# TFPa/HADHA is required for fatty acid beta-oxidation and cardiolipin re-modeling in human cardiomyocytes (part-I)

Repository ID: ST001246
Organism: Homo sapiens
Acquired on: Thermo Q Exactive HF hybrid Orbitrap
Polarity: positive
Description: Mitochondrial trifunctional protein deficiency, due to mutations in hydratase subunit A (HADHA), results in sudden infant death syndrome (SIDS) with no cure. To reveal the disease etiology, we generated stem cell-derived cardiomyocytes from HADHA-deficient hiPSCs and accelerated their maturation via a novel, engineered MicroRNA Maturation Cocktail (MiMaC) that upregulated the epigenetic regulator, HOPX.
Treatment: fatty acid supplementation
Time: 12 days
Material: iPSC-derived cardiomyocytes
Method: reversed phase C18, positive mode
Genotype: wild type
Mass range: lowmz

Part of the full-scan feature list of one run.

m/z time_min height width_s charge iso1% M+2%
436.3420 10.52 3.0e5 6 - - -
447.3470 10.52 3.0e5 14 - - -
419.3155 10.52 2.5e5 4 - - -
963.7154 10.53 2.2e5 4 - - -
371.3156 10.53 1.8e5 2 - - -
1010.9111 10.54 2.1e6 6 1 75 27
352.2483 10.54 1.2e6 19 - - -
381.2829 10.54 1.0e6 17 1 18 -
862.7863 10.54 1.0e6 5 1 49 23
836.7703 10.54 9.6e5 4 1 53 -
132.1383 10.54 9.1e5 40 - - -
947.7452 10.54 8.6e5 5 - - -
982.8776 10.54 8.2e5 6 1 64 -
956.8556 10.54 7.8e5 6 - - -
231.6999 10.54 6.0e5 4 - - -
338.2326 10.54 5.6e5 17 - - -
710.7019 10.54 5.0e5 6 1 50 -
989.7295 10.54 4.7e5 3 1 85 51
279.1411 10.54 4.6e5 17 - - -
231.9508 10.54 4.3e5 4 - - -
121.0284 10.54 4.0e5 16 - - -
968.8620 10.54 4.0e5 2 1 81 -
464.3734 10.54 3.9e5 9 - - -
279.1772 10.54 3.8e5 18 - - -
231.7072 10.54 3.4e5 4 - - -
832.7747 10.54 2.8e5 2 - - -
192.0735 10.54 2.6e5 3 - - -
231.9579 10.54 2.6e5 3 - - -
435.3217 10.54 2.6e5 3 - - -
744.6651 10.54 2.2e5 4 - - -
841.7234 10.54 2.1e5 1 - - -
949.7505 10.54 2.0e5 4 - - -
750.5577 10.54 1.8e5 15 - - -
218.0844 10.54 2.0e5 3 - - -
948.7488 10.56 3.5e5 6 - - -
238.2038 10.56 2.4e5 5 - - -
1015.7445 10.56 1.9e5 3 1 89 -
1023.9149 10.57 1.2e6 7 - - -
1037.9295 10.57 6.8e5 8 - - -
135.0838 10.57 6.3e5 16 - - -
888.8001 10.57 4.3e5 8 1 61 -
974.7644 10.59 2.6e5 7 - - -
1008.8936 10.59 2.8e5 8 1 78 -
1048.9262 10.59 2.5e5 6 - - -
226.2169 10.59 2.0e5 4 - - -
980.8550 10.60 1.6e6 12 1 34 -
1022.9108 10.60 1.5e6 6 - - -
1036.9259 10.60 8.7e5 8 - - -
1024.9171 10.60 5.0e5 5 1 17 -
480.3958 10.60 2.7e5 6 - - -
1038.9330 10.60 2.7e5 8 - - -
210.0842 10.60 2.1e5 5 - - -
663.4538 10.60 1.9e5 8 - - -
435.3220 10.60 1.9e5 5 - - -
413.2662 10.61 1.4e6 5 - - -
983.8034 10.61 1.3e6 5 1 64 15
302.1445 10.61 1.0e6 7 1 14 -
493.4082 10.61 4.5e5 14 - - -
973.7624 10.61 4.3e5 8 - - -
1049.9301 10.61 3.3e5 4 - - -
1063.9452 10.61 1.9e5 3 - - -
130.1636 10.62 3.7e5 16 - - -
214.1088 10.62 2.4e5 2 - - -
216.9228 10.63 3.8e5 6 - - -
414.2698 10.63 3.4e5 5 - - -
130.1647 10.63 3.2e5 20 - - -
317.1150 10.63 3.1e5 5 - - -
1062.9410 10.63 1.9e5 4 - - -
913.7616 10.64 3.1e5 4 1 82 -
934.8255 10.64 2.9e5 7 - - -
325.2204 10.64 2.5e5 5 - - -
881.8806 10.64 2.4e5 6 - - -
922.7349 10.65 2.6e5 3 - - -
198.1767 10.65 2.0e5 3 - - -
1009.8191 10.65 1.8e5 4 1 43 -
1012.9182 10.65 3.4e5 3 - - -
983.8822 10.65 2.9e5 4 - - -
968.8611 10.65 2.7e5 3 - - -
856.7800 10.66 7.2e5 2 1 61 63
998.9031 10.66 6.4e5 4 - - -
887.7459 10.66 4.0e5 4 1 60 -
265.1436 10.66 3.9e5 17 - - -
279.1449 10.66 3.3e5 15 - - -
861.7307 10.66 2.3e5 3 1 72 -
942.8440 10.67 2.2e5 3 - - -
158.0303 10.67 1.9e5 9 - - -
224.2006 10.67 1.8e5 11 - - -
231.9579 10.67 1.8e5 3 - - -
195.1574 10.67 3.1e5 7 - - -
882.7935 10.68 2.2e6 4 1 72 -
231.7000 10.68 3.6e5 4 - - -
913.6992 10.68 3.1e5 3 - - -
231.7071 10.68 2.3e5 4 - - -
908.8620 10.69 1.6e6 4 1 65 20
908.8066 10.69 1.4e6 5 1 78 -
914.8166 10.69 4.6e5 4 1 61 -
206.4398 10.69 3.4e5 4 - - -
881.8318 10.69 3.2e5 5 - - -
872.7172 10.69 2.8e5 4 - - -
845.6989 10.69 2.8e5 3 - - -
231.9509 10.69 2.5e5 4 - - -
206.4454 10.69 2.4e5 5 - - -
551.5028 10.70 1.8e6 5 - - -
206.1888 10.70 5.5e5 5 - - -
206.1948 10.70 4.0e5 5 - - -
851.8849 10.70 6.4e5 5 - - -
935.8258 10.70 2.4e5 8 - - -
891.8124 10.71 5.5e5 4 - - -
828.7835 10.71 4.3e5 3 - - -
350.2544 10.71 4.0e5 6 - - -
858.7488 10.71 3.4e5 4 - - -
212.6925 10.72 2.0e6 5 2 19 -
212.6990 10.72 1.2e6 5 2 19 -
212.9433 10.72 1.1e6 5 - - -
936.8848 10.72 9.5e5 5 1 20 -
132.1382 10.72 9.1e5 7 - - -
907.8502 10.72 8.5e5 5 - - -
212.9498 10.72 7.4e5 5 - - -
552.5069 10.72 7.2e5 5 - - -
871.7150 10.72 6.0e5 5 - - -
186.0538 10.72 2.2e5 11 - - -
963.9051 10.72 1.8e5 6 - - -
214.0328 10.72 1.8e5 14 - - -
892.8271 10.72 6.0e5 3 - - -
897.7311 10.72 5.8e5 8 - - -
940.8324 10.72 4.8e5 6 - - -
906.8463 10.74 1.3e6 5 - - -
1030.8782 10.74 6.0e5 6 1 69 -
918.8454 10.74 5.7e5 5 1 36 -
158.0231 10.74 2.2e5 5 - - -
219.1962 10.75 2.4e6 5 2 17 -
577.5181 10.75 1.9e6 5 1 40 -
219.4470 10.75 1.5e6 5 - - -
219.2031 10.75 1.4e6 4 2 19 -
932.8622 10.75 1.2e6 7 1 91 -
225.7000 10.75 1.2e6 6 - - -
219.4538 10.75 8.5e5 5 - - -
603.5352 10.75 7.4e5 2 1 63 -
225.9508 10.75 7.3e5 5 - - -
917.8286 10.75 5.1e5 4 - - -
898.7325 10.75 3.9e5 2 - - -
1004.8635 10.75 2.1e6 9 1 84 27
225.7072 10.75 6.9e5 5 - - -
225.9578 10.75 4.3e5 5 - - -
196.1654 10.76 2.5e5 3 - - -
152.0472 10.77 2.3e5 2 - - -
226.2022 10.77 2.0e5 5 - - -
945.8663 10.78 3.0e5 5 - - -
939.7159 10.78 2.9e5 3 1 38 -
910.8229 10.79 1.5e6 6 1 69 23
694.6495 10.79 5.2e5 5 1 52 -
724.7183 10.79 4.8e5 4 1 37 -
975.9050 10.79 4.0e5 6 - - -
986.9104 10.79 2.3e6 5 1 67 24
884.8069 10.79 2.1e6 4 1 57 26
931.8438 10.79 1.7e6 10 - - -
923.7462 10.79 6.1e5 3 1 59 19
858.7909 10.80 2.2e6 5 1 53 -
958.8793 10.80 8.9e5 5 1 58 -
965.7310 10.80 4.2e5 4 1 64 42
944.8625 10.80 3.8e5 6 - - -
1009.8190 10.80 2.8e5 4 - - -
575.5043 10.80 2.3e5 2 - - -
943.8442 10.80 2.1e5 3 - - -
915.7755 10.80 2.0e5 4 - - -
832.7756 10.81 7.6e5 5 1 61 -
195.1573 10.81 3.3e5 6 - - -
135.0838 10.82 6.4e5 14 1 10 -
214.1087 10.82 3.1e5 5 - - -
937.8394 10.82 2.2e5 5 - - -
217.9676 10.82 1.8e5 7 - - -
130.1525 10.83 1.9e5 2 - - -
720.6657 10.84 6.9e5 4 1 59 -
863.7463 10.84 4.8e5 5 1 61 -
983.8038 10.84 3.3e5 5 1 62 -
881.8790 10.84 1.8e5 2 - - -
419.3154 10.84 2.0e5 7 - - -
214.9540 10.84 2.0e5 5 - - -
998.9111 10.85 2.1e6 4 1 66 33
1012.9266 10.85 1.2e6 6 1 68 33
936.8384 10.85 3.7e5 4 - - -
992.7500 10.85 2.4e5 5 1 70 -
949.7618 10.86 5.1e5 3 1 66 -
984.8926 10.86 3.7e5 9 1 77 -
970.8781 10.86 3.1e5 2 1 51 -
232.2041 10.86 2.8e5 7 - - -
480.3956 10.86 2.7e5 6 - - -
782.7593 10.86 2.5e5 4 1 76 -
210.0842 10.86 2.1e5 6 - - -
991.7464 10.87 2.0e5 5 - - -
216.0945 10.87 8.9e5 216 - - -
233.1122 10.87 4.7e5 16 - - -
214.0334 10.87 2.3e5 7 - - -
874.7881 10.89 1.9e6 5 1 59 -
939.9107 10.89 9.0e5 4 - - -
809.7785 10.89 4.7e5 6 1 36 -
872.8430 10.89 3.4e5 4 - - -
746.6813 10.89 3.2e5 5 1 54 -
936.7954 10.89 3.1e5 5 - - -
813.7307 10.89 3.0e5 7 1 58 -
247.1666 10.89 2.6e5 13 - - -
214.1018 10.89 9.9e5 13 - - -
194.1175 10.90 2.1e5 14 - - -
224.2008 10.91 2.0e5 4 - - -
166.0976 10.91 1.9e5 10 - - -
808.7750 10.92 7.7e5 7 - - -
940.9139 10.92 5.7e5 4 1 34 -
869.7566 10.92 1.8e5 4 - - -
871.8396 10.93 1.8e6 5 - - -
839.7467 10.93 1.6e6 4 1 60 17
985.8193 10.93 1.1e6 10 - - -
1025.9304 10.93 9.6e5 4 - - -
132.1383 10.93 9.1e5 10 - - -
864.8009 10.93 9.1e5 5 1 53 22
1038.9425 10.93 8.8e5 5 - - -
866.7654 10.93 7.2e5 5 1 28 -
890.8168 10.93 6.7e5 4 1 58 -
904.8690 10.93 6.7e5 4 1 56 18
868.8263 10.93 5.0e5 4 - - -
953.9268 10.93 4.9e5 5 - - -
561.5243 10.93 4.9e5 4 - - -
838.7861 10.93 4.4e5 4 1 57 -
1050.9427 10.93 4.1e5 3 - - -
918.8858 10.93 3.0e5 4 1 57 -
930.8847 10.93 2.9e5 3 1 77 -
1040.9488 10.93 2.6e5 5 - - -
587.5401 10.93 2.3e5 3 - - -
976.7811 10.93 2.2e5 4 - - -
535.5092 10.93 2.1e5 2 - - -
916.8315 10.93 2.0e5 4 - - -
563.5396 10.93 1.9e5 5 1 41 -
537.5245 10.93 4.2e5 4 - - -
1017.7622 10.93 1.9e5 4 - - -
888.8286 10.94 2.0e5 4 - - -
1024.9268 10.95 1.3e6 4 - - -
865.7620 10.95 1.1e6 5 - - -
986.8227 10.95 8.1e5 8 1 40 -
1026.9333 10.95 3.7e5 4 - - -
975.7779 10.95 3.5e5 5 - - -
1010.9104 10.95 3.0e5 4 1 55 -
562.5279 10.95 2.5e5 4 - - -
192.0736 10.95 2.5e5 3 - - -
1051.9460 10.95 2.4e5 3 - - -
238.7079 10.95 1.9e5 4 - - -
129.1022 10.95 7.0e5 33 - - -
1039.9460 10.95 6.9e5 4 - - -
885.8103 10.95 5.3e5 5 - - -
1064.9584 10.95 2.5e5 5 - - -
895.7734 10.95 2.3e5 4 - - -
214.1053 10.96 4.3e5 9 - - -
142.0039 10.96 2.7e5 11 - - -
214.0313 10.96 2.3e5 3 - - -
214.0707 10.97 3.0e5 3 - - -
884.8070 10.98 9.4e5 5 - - -
916.7812 10.98 4.5e5 6 - - -
910.8225 10.98 1.3e6 5 1 72 -
889.7622 10.98 4.6e5 6 1 70 -
279.1450 10.99 3.6e5 22 - - -
413.2662 11.00 2.2e6 7 1 30 -
915.7777 11.00 6.2e5 5 - - -
283.2744 11.00 4.4e5 21 - - -
738.7335 11.00 4.4e5 5 1 58 -
937.8406 11.00 2.3e5 6 - - -
218.9198 11.00 2.0e5 5 - - -
941.7924 11.00 2.0e5 5 1 67 -
371.2406 11.00 1.8e5 5 - - -
216.9227 11.01 4.8e5 11 - - -
1011.8346 11.01 4.4e5 6 1 74 -
450.3582 11.01 1.8e5 6 - - -
325.2204 11.01 2.5e5 7 - - -
256.8207 11.01 1.8e5 5 - - -
317.1149 11.02 4.2e5 11 1 31 -
226.9513 11.02 3.6e5 9 - - -
138.0914 11.02 2.6e5 18 - - -
210.0583 11.02 2.3e5 13 - - -
210.0843 11.02 2.1e5 4 - - -
302.1444 11.03 1.6e6 10 1 12 -
323.1966 11.03 5.6e5 16 1 24 -
936.8391 11.03 2.9e5 8 - - -
435.3219 11.03 2.5e5 7 - - -
214.1015 11.03 1.2e6 11 - - -
130.1657 11.03 3.6e5 3 - - -
149.0312 11.03 3.0e5 3 - - -
579.2929 11.03 2.7e5 4 1 23 -
214.1468 11.04 2.1e5 8 - - -
135.0838 11.05 5.7e5 7 - - -
239.2247 11.05 2.2e5 7 - - -
130.1522 11.05 1.8e5 5 - - -
218.0844 11.06 2.4e5 5 - - -
917.7918 11.07 6.5e5 3 1 80 -
891.7762 11.07 6.1e5 4 1 65 -
350.2542 11.07 2.7e5 3 - - -
886.8217 11.08 2.2e6 5 1 69 20
1006.8794 11.08 1.2e6 10 1 86 34
937.8975 11.08 7.4e5 5 1 33 -
1032.8953 11.08 5.4e5 4 1 84 31
924.8861 11.08 4.9e5 5 - - -
885.8163 11.08 3.1e5 3 - - -
919.8437 11.08 2.5e5 2 - - -
873.7315 11.08 2.5e5 3 1 35 -
909.8649 11.08 2.4e5 5 - - -
663.4535 11.08 2.4e5 4 - - -
982.9175 11.08 2.3e5 1 1 90 -
894.8464 11.08 2.2e5 5 - - -
942.8479 11.08 2.2e5 4 1 46 -
855.8107 11.09 1.3e6 5 - - -
935.8822 11.09 4.5e5 6 - - -
900.7489 11.09 2.9e5 3 - - -
580.5384 11.09 2.6e5 5 - - -
921.8666 11.09 2.4e5 5 - - -
214.0739 11.10 4.4e5 19 - - -
142.0039 11.10 2.7e5 3 - - -
213.2299 11.11 2.5e5 2 - - -
962.9098 11.11 2.3e6 6 1 66 23
988.9264 11.11 1.8e6 6 - - -
936.8918 11.11 1.2e6 6 - - -
934.8783 11.11 9.7e5 6 - - -
219.7002 11.11 9.2e5 5 2 14 -
226.2038 11.11 7.6e5 5 - - -
579.5345 11.11 6.5e5 5 - - -
219.9509 11.11 5.8e5 5 - - -
219.7071 11.11 5.7e5 5 2 18 -
920.8612 11.11 4.6e5 6 - - -
226.4547 11.11 4.5e5 5 - - -
213.1965 11.11 4.5e5 5 - - -
226.2111 11.11 4.4e5 5 - - -
219.9577 11.11 4.1e5 5 - - -
226.4617 11.11 2.8e5 6 - - -
213.2026 11.11 2.7e5 5 - - -
856.8145 11.11 2.5e5 2 - - -
213.4477 11.11 2.1e5 5 - - -
943.7307 11.11 2.1e5 5 - - -
942.7334 11.11 2.0e5 5 - - -
960.8948 11.12 5.7e5 5 - - -
605.5502 11.13 4.3e5 4 1 49 -
551.5037 11.13 3.6e5 5 1 52 -
1002.9321 11.13 3.3e5 4 - - -
941.7311 11.14 2.6e5 4 - - -
961.8988 11.14 4.3e5 4 - - -
899.7454 11.14 3.9e5 4 - - -
214.1088 11.14 2.7e5 9 - - -
232.7082 11.14 2.0e5 4 - - -
935.8038 11.15 1.8e6 10 1 67 22
860.8066 11.15 1.4e6 6 1 65 -
834.7911 11.15 1.3e6 5 1 55 -
989.9305 11.15 1.1e6 6 1 39 18
1000.9268 11.15 8.6e5 8 1 72 -
808.7747 11.15 6.2e5 4 1 65 -
938.8535 11.15 5.4e5 9 1 67 -
1014.9429 11.15 5.2e5 6 1 66 -
577.5192 11.15 4.5e5 4 - - -
967.7457 11.15 4.0e5 2 1 82 50
925.7613 11.15 3.6e5 4 1 73 -
946.8765 11.15 3.3e5 5 1 82 -
603.5356 11.15 3.2e5 3 - - -
986.9084 11.15 2.3e5 3 1 42 -
977.7789 11.15 2.1e5 3 - - -
813.7310 11.16 1.8e5 2 - - -
214.1017 11.17 9.8e5 8 - - -
839.7458 11.17 3.3e5 5 1 80 -
158.0304 11.17 1.8e5 4 - - -
865.7624 11.18 4.3e5 4 - - -
214.0332 11.18 2.2e5 6 - - -
371.3585 11.19 2.0e5 3 - - -
866.7652 11.20 3.2e5 4 - - -
696.6654 11.20 3.1e5 3 - - -
166.0976 11.20 1.8e5 5 - - -
752.7491 11.21 6.1e5 5 1 58 -
891.7777 11.21 4.9e5 4 1 66 -
213.2324 11.21 2.2e5 4 - - -
214.9523 11.21 2.1e5 3 - - -
217.9694 11.21 1.9e5 11 - - -
727.6365 11.21 1.2e6 4 1 60 17
192.0735 11.22 2.2e5 3 - - -
964.8687 11.22 2.2e5 3 1 62 -
1052.9580 11.22 1.9e5 4 - - -
214.0739 11.23 4.8e5 6 - - -
170.0964 11.23 2.5e5 20 - - -
210.3126 11.23 1.9e5 4 - - -
552.5072 11.24 1.8e5 4 - - -
846.7999 11.24 1.8e5 4 - - -
538.5276 11.24 1.3e6 4 1 23 -
793.7645 11.24 5.1e5 4 1 70 28
590.5592 11.24 3.9e5 5 - - -
748.6965 11.24 3.5e5 4 - - -
551.5035 11.24 3.2e5 5 - - -
892.8700 11.25 2.2e5 5 - - -
578.5230 11.25 2.0e5 4 - - -
857.7362 11.26 2.5e5 4 - - -
934.9078 11.26 2.3e5 4 - - -
989.8410 11.26 1.8e5 6 - - -
815.7463 11.27 2.1e6 4 1 48 22
880.8688 11.27 8.8e5 5 1 60 22
589.5554 11.27 8.8e5 5 - - -
932.9009 11.27 8.7e5 6 - - -
984.8861 11.27 7.9e5 7 1 34 -
819.7807 11.27 7.3e5 4 1 70 23
946.9167 11.27 4.3e5 6 - - -
1040.9573 11.27 2.8e5 7 1 92 -
1053.9607 11.27 1.9e5 5 - - -
